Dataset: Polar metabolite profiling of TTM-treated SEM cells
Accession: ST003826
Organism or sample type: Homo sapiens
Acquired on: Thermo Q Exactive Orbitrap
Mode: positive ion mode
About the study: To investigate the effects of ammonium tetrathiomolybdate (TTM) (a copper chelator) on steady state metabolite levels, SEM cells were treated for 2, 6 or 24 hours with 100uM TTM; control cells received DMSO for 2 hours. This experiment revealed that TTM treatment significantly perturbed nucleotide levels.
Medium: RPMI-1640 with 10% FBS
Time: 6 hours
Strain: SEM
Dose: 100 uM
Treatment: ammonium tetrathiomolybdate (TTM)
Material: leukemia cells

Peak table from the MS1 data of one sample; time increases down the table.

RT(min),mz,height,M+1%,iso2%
8.62,123.100,2.6e5,-,-
8.62,116.144,2.0e5,-,-
8.62,452.141,2.0e5,-,-
8.64,269.114,9.6e5,-,-
8.64,290.135,3.2e5,-,-
8.64,229.119,2.9e5,-,-
8.64,156.139,2.8e5,-,-
8.64,159.150,1.8e5,-,-
8.64,312.120,1.7e5,-,-
8.64,96.045,1.3e5,-,-
8.66,125.000,8.4e5,-,-
8.66,251.124,7.5e5,-,-
8.66,170.129,7.0e5,-,-
8.66,432.145,4.6e5,42,-
8.66,357.120,4.6e5,-,-
8.66,197.056,3.6e5,-,-
8.66,305.068,3.3e5,-,-
8.66,316.164,2.6e5,-,-
8.66,98.984,2.4e5,-,-
8.66,98.097,2.3e5,-,-
8.66,512.162,2.2e5,-,-
8.66,226.092,2.1e5,-,-
8.66,306.100,2.0e5,-,-
8.66,388.124,1.5e5,-,-
8.68,259.108,8.0e5,-,-
8.68,135.096,7.0e5,-,-
8.68,143.155,5.9e5,-,-
8.68,431.088,5.0e5,-,-
8.68,182.045,4.2e5,-,-
8.68,164.144,3.4e5,-,-
8.68,133.063,3.3e5,-,-
8.68,392.056,2.9e5,-,-
8.68,363.141,2.6e5,-,-
8.68,482.152,2.5e5,-,-
8.68,385.053,2.4e5,-,-
8.68,230.140,2.4e5,-,-
8.68,460.148,2.3e5,-,-
8.68,246.061,1.8e5,-,-
8.70,489.142,8.9e5,-,-
8.70,159.077,8.7e5,-,-
8.70,304.114,4.9e5,-,-
8.70,426.125,3.7e5,-,-
8.70,379.045,3.5e5,-,-
8.70,149.045,3.4e5,-,-
8.70,164.092,3.4e5,-,-
8.70,362.075,3.1e5,-,-
8.70,219.117,2.9e5,-,-
8.70,472.148,2.9e5,-,-
8.70,475.020,2.4e5,-,-
8.70,412.146,2.2e5,-,-
8.70,166.098,1.7e5,-,-
8.70,317.087,1.6e5,-,-
8.71,204.044,7.3e5,-,-
8.71,198.040,6.8e5,-,-
8.71,379.031,4.7e5,-,-
8.71,365.119,4.6e5,-,-
8.71,374.076,4.2e5,-,-
8.71,288.056,2.9e5,-,-
8.71,397.042,2.5e5,-,-
8.71,321.102,1.8e5,-,-
8.71,86.097,1.6e5,-,-
8.71,355.114,1.6e5,-,-
8.71,273.081,1.5e5,-,-
8.73,440.141,4.6e5,-,-
8.73,430.137,3.9e5,-,-
8.73,410.990,3.5e5,-,-
8.73,323.109,2.3e5,-,-
8.73,454.157,1.9e5,-,-
8.73,386.147,1.7e5,-,-
8.73,436.146,1.4e5,-,-
8.75,273.072,2.5e5,-,-
8.75,432.115,1.9e5,-,-
8.77,378.104,4.8e5,-,-
8.77,384.115,3.2e5,-,-
8.77,358.073,2.5e5,-,-
8.77,665.167,2.4e5,-,-
8.77,405.210,2.2e5,-,-
8.77,284.098,1.6e5,-,-
8.79,261.058,4.3e5,-,-
8.79,179.075,2.3e5,-,-
8.79,142.134,2.2e5,-,-
8.79,211.020,2.1e5,-,-
8.79,314.099,2.0e5,-,-
8.79,177.088,1.7e5,-,-
8.81,148.061,8.5e5,-,-
8.81,410.131,5.5e5,-,-
8.81,205.082,4.7e5,-,-
8.81,240.051,1.8e5,-,-
8.81,293.011,1.7e5,-,-
8.83,317.099,3.7e5,-,-
8.83,382.135,3.7e5,-,-
8.83,300.120,3.6e5,-,-
8.83,298.056,2.2e5,-,-
8.83,333.070,2.0e5,-,-
8.83,328.124,1.9e5,-,-
8.83,115.087,1.5e5,-,-
8.83,237.109,1.4e5,-,-
8.85,323.096,3.7e5,-,-
8.85,367.135,3.5e5,-,-
8.85,345.094,3.3e5,-,-
